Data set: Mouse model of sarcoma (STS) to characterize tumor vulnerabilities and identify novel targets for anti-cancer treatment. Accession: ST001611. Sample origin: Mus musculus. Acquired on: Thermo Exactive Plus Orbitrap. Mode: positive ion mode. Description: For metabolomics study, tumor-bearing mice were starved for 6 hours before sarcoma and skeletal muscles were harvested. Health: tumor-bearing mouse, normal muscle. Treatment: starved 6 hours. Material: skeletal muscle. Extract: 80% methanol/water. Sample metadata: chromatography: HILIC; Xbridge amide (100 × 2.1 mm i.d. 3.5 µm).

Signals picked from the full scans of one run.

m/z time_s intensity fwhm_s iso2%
330.060 217 1.2e5 10 -
90.055 217 1.1e5 15 -
92.283 217 9.7e4 19 -
461.211 217 9.1e4 6 -
608.466 217 7.9e4 18 -
104.992 217 6.7e4 55 -
201.053 217 5.5e4 15 -
413.266 217 4.2e4 47 -
181.064 217 4.2e4 15 -
311.128 217 3.6e4 18 -
96.922 217 3.2e4 34 -
678.507 217 2.9e4 18 -
87.613 217 2.5e4 24 -
281.150 217 2.5e4 16 -
200.092 217 2.2e4 15 -
310.202 217 2.0e4 14 -
253.128 217 2.0e4 10 -
130.050 218 3.5e5 16 -
121.040 218 1.7e5 13 -
100.076 218 1.7e5 16 -
253.119 218 1.3e5 11 -
153.999 218 1.2e5 14 -
199.037 218 8.1e4 13 -
213.016 218 7.6e4 15 -
223.108 218 7.6e4 13 -
84.045 218 7.5e4 28 -
217.155 218 7.5e4 9 -
219.098 218 7.4e4 13 -
192.050 218 6.6e4 14 -
249.029 218 5.7e4 11 -
120.081 218 5.1e4 16 -
86.728 218 5.0e4 8 -
267.134 218 5.0e4 9 -
164.995 218 5.0e4 14 -
93.045 218 5.0e4 14 -
293.081 218 4.9e4 17 -
359.104 218 4.7e4 22 -
292.035 218 4.3e4 13 -
206.103 218 4.3e4 14 -
140.048 218 4.1e4 16 -
